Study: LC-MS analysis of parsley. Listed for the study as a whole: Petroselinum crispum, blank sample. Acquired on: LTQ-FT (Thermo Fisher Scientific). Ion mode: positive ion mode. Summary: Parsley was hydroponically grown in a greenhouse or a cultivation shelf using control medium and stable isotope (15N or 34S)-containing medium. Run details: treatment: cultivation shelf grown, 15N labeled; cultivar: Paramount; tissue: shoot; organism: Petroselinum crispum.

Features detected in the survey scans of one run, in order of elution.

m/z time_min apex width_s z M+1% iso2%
675.753 11.48 1.5e5 38 - - -
426.822 11.53 2.0e5 19 - - -
532.703 11.53 1.9e5 12 - - -
962.247 11.53 1.9e5 64 - - -
616.664 11.53 1.9e5 12 - - -
517.717 11.53 1.9e5 49 - - -
596.738 11.53 1.7e5 15 - - -
534.700 11.53 1.6e5 12 - - -
512.782 11.53 1.4e5 34 - - -
1127.611 11.53 1.2e5 27 - - -
258.900 11.53 9.4e4 44 - - -
610.562 11.53 8.9e4 13 - - -
444.794 11.53 8.4e4 54 - - -
518.462 11.53 8.3e4 48 - - -
428.820 11.53 7.7e4 56 - - -
344.859 11.53 5.0e4 24 - - -
668.653 11.58 2.0e5 20 - - -
462.766 11.58 1.8e5 24 - - -
560.323 11.58 1.5e5 42 - - -
561.195 11.58 1.5e5 40 - - -
519.213 11.58 1.5e5 59 - - -
967.421 11.58 1.4e5 28 - - -
332.871 11.58 1.4e5 13 - - -
789.870 11.58 1.2e5 24 - - -
747.091 11.58 1.1e5 64 - - -
378.804 11.58 1.1e5 19 - - -
843.093 11.63 1.5e5 57 - - -
612.646 11.69 1.1e5 26 - - -
223.026 11.84 1.8e5 12 - - -
309.058 11.90 1.9e5 10 - - -
1181.411 11.95 1.6e5 13 - - -
843.100 11.95 9.5e4 38 - - -
279.047 12.00 7.0e4 17 - - -
544.132 12.00 4.5e4 13 - - -
329.120 12.06 1.5e5 13 - - -
565.209 12.22 1.4e5 11 - - -
1382.222 12.22 3.7e4 28 - - -
518.460 12.22 3.4e4 11 - - -
417.159 12.26 4.8e4 13 - - -
403.120 12.26 3.8e4 19 - - -
413.105 12.31 1.1e5 14 - - -
463.141 12.31 5.0e4 16 - - -
747.093 12.31 4.2e4 21 - - -
418.076 12.35 9.9e4 19 - - -
757.228 12.35 6.9e4 11 - - -
411.090 12.35 6.6e4 22 - - -
165.075 12.35 6.5e4 19 - - -
301.085 12.35 6.2e4 13 - - -
959.678 12.35 5.5e4 30 - - -
789.869 12.35 5.2e4 34 - - -
389.123 12.35 5.1e4 16 - - -
392.124 12.35 4.8e4 11 - - -
645.125 12.35 4.3e4 20 - - -
281.063 12.39 1.4e5 22 - - -
362.166 12.39 1.0e5 14 - - -
614.742 12.39 6.4e4 22 - - -
785.230 12.39 5.7e4 14 - - -
787.251 12.39 3.6e4 16 - - -
610.565 12.39 3.4e4 24 - - -
652.227 12.39 3.4e4 16 - - -
205.083 12.39 2.7e4 11 - - -
723.194 12.44 1.7e5 14 - - -
705.185 12.44 1.4e5 9 - - -
866.332 12.44 1.2e5 11 - - -
669.242 12.44 1.1e5 14 - - -
249.037 12.44 1.0e5 19 - - -
219.026 12.44 8.9e4 17 - - -
947.277 12.44 7.5e4 11 - - -
443.116 12.44 7.1e4 19 - - -
945.262 12.44 7.1e4 12 - - -
675.751 12.44 6.1e4 35 - - -
623.177 12.44 6.1e4 9 - - -
518.466 12.44 5.3e4 14 - - -
343.123 12.49 2.0e5 14 - - -
505.176 12.49 1.9e5 12 - - -
441.100 12.49 1.6e5 14 - - -
649.219 12.49 1.4e5 12 - - -
603.151 12.49 9.6e4 12 - - -
487.166 12.49 8.2e4 16 - - -
657.243 12.53 1.9e5 10 - - -
857.251 12.53 1.3e5 13 - - -
659.259 12.53 1.1e5 10 - - -
463.176 12.53 3.1e4 13 - - -
315.128 12.58 1.3e5 15 - - -
1191.428 12.62 1.8e5 15 1 46 -
629.250 12.62 5.4e4 8 - - -
596.218 12.67 4.1e4 10 2 57 -
800.296 12.67 2.3e4 10 - - -
323.073 12.71 5.2e4 12 - - -
351.068 12.74 2.0e5 12 - - -
695.199 12.74 6.5e4 20 - - -
594.259 12.74 6.4e4 9 - - -
855.239 12.74 4.9e4 12 - - -
693.186 12.78 1.7e5 7 - - -
1228.371 12.82 6.4e4 12 - - -
726.202 12.82 5.5e4 17 - - -
864.315 12.82 5.5e4 14 - - -
1045.374 12.85 8.0e4 9 - - -
865.308 12.85 5.0e4 33 - - -
1117.385 12.90 2.0e5 22 2 73 -
1009.345 12.90 1.4e5 22 - - -
1108.381 12.90 1.3e5 26 2 113 -
1027.859 12.90 1.1e5 20 - - -
673.223 12.90 6.5e4 37 - - -
204.087 12.90 5.5e4 28 - - -
259.081 12.90 4.4e4 17 - - -
361.135 12.94 2.0e5 19 - - -
307.102 12.94 8.7e4 22 - - -
843.099 12.94 8.0e4 25 - - -
1288.447 12.94 6.7e4 26 2 97 -
1120.600 12.94 6.6e4 26 - - -
748.647 12.94 6.3e4 24 - - -
1171.397 12.94 5.7e4 14 - - -
271.081 12.94 5.6e4 18 - - -
610.565 12.94 5.4e4 21 - - -
991.330 12.94 5.0e4 14 - - -
1360.451 12.94 4.8e4 18 - - -
1011.249 12.94 4.2e4 17 - - -
829.283 12.98 1.4e5 22 - - -
519.213 12.98 8.4e4 46 - - -
560.321 12.98 7.5e4 28 - - -
365.105 12.98 6.5e4 44 - - -
342.139 12.98 6.2e4 18 - - -
145.049 12.98 4.7e4 28 - - -
687.184 13.03 1.7e5 18 - - -
562.952 13.03 8.7e4 40 - - -
1279.431 13.03 8.3e4 28 2 111 -
518.463 13.03 6.3e4 19 - - -
1382.202 13.03 5.0e4 21 - - -
1047.296 13.09 1.8e5 31 1 48 26
867.232 13.09 1.7e5 26 - - -
491.173 13.09 1.6e5 26 - - -
684.257 13.09 8.5e4 24 - - -
967.423 13.09 7.3e4 45 - - -
614.742 13.09 6.8e4 28 - - -
801.301 13.09 6.0e4 13 - - -
561.197 13.09 5.2e4 31 - - -
522.202 13.14 1.9e5 33 - - -
594.260 13.14 1.2e5 12 - - -
614.342 13.14 1.1e5 18 - - -
252.144 13.14 7.6e4 12 - - -
962.244 13.14 7.5e4 68 - - -
593.194 13.14 6.0e4 15 - - -
847.078 13.14 5.2e4 24 - - -
1207.430 13.14 5.0e4 22 - - -
887.243 13.14 4.4e4 17 - - -
846.297 13.14 4.1e4 19 - - -
1218.396 13.19 4.7e4 21 - - -
1127.344 13.19 3.6e4 18 - - -
1227.366 13.25 1.4e5 36 - - -
712.199 13.25 1.3e5 25 2 61 -
541.140 13.25 9.3e4 27 - - -
1054.818 13.25 8.6e4 19 2 77 -
1226.387 13.25 5.2e4 18 - - -
1080.256 13.25 4.5e4 23 - - -
707.236 13.25 4.1e4 24 - - -
738.149 13.30 1.8e5 26 1 30 -
883.251 13.30 1.3e5 29 1 37 -
875.275 13.30 5.0e4 15 2 100 -
637.169 13.30 4.3e4 12 - - -
1225.910 13.30 3.4e4 34 - - -
562.148 13.30 2.3e4 12 - - -
588.097 13.38 1.2e5 19 1 48 -
231.026 13.38 5.8e4 16 - - -
751.208 13.38 5.4e4 18 - - -
441.101 13.38 5.0e4 31 - - -
518.840 13.38 2.4e4 21 - - -
630.108 13.45 1.8e5 16 1 38 -
601.154 13.45 7.4e4 14 - - -
1029.376 13.45 6.1e4 23 - - -
423.090 13.45 4.8e4 13 - - -
291.046 13.45 3.7e4 14 - - -
513.125 13.45 3.2e4 18 - - -
644.086 13.51 6.1e4 16 - - -
735.195 13.51 2.4e4 18 - - -
605.131 13.60 1.0e5 20 - - -
225.060 13.60 5.8e4 16 - - -
573.230 13.60 4.2e4 13 - - -
704.271 13.60 2.7e4 12 - - -
751.064 13.64 4.6e4 20 - - -
471.095 13.64 4.1e4 10 - - -
247.042 13.64 2.8e4 12 - - -
242.087 13.69 1.1e5 24 - - -
189.039 13.69 8.2e4 24 - - -
207.050 13.69 4.7e4 20 - - -
270.118 13.69 2.6e4 20 - - -
846.070 13.69 2.4e4 21 - - -
581.151 13.73 6.8e4 10 - - -
307.042 13.73 5.5e4 22 - - -
513.117 13.78 2.6e4 16 - - -
683.144 13.90 2.1e5 13 - - -
337.089 13.90 1.8e5 17 - - -
1120.626 13.90 8.2e4 30 - - -
562.071 13.90 8.1e4 28 - - -
369.152 13.90 7.4e4 14 - - -
619.140 13.96 1.9e5 10 - - -
562.952 13.96 1.6e5 12 - - -
964.828 13.96 1.5e5 22 - - -
843.098 13.96 1.5e5 14 - - -
959.679 13.96 1.2e5 13 - - -
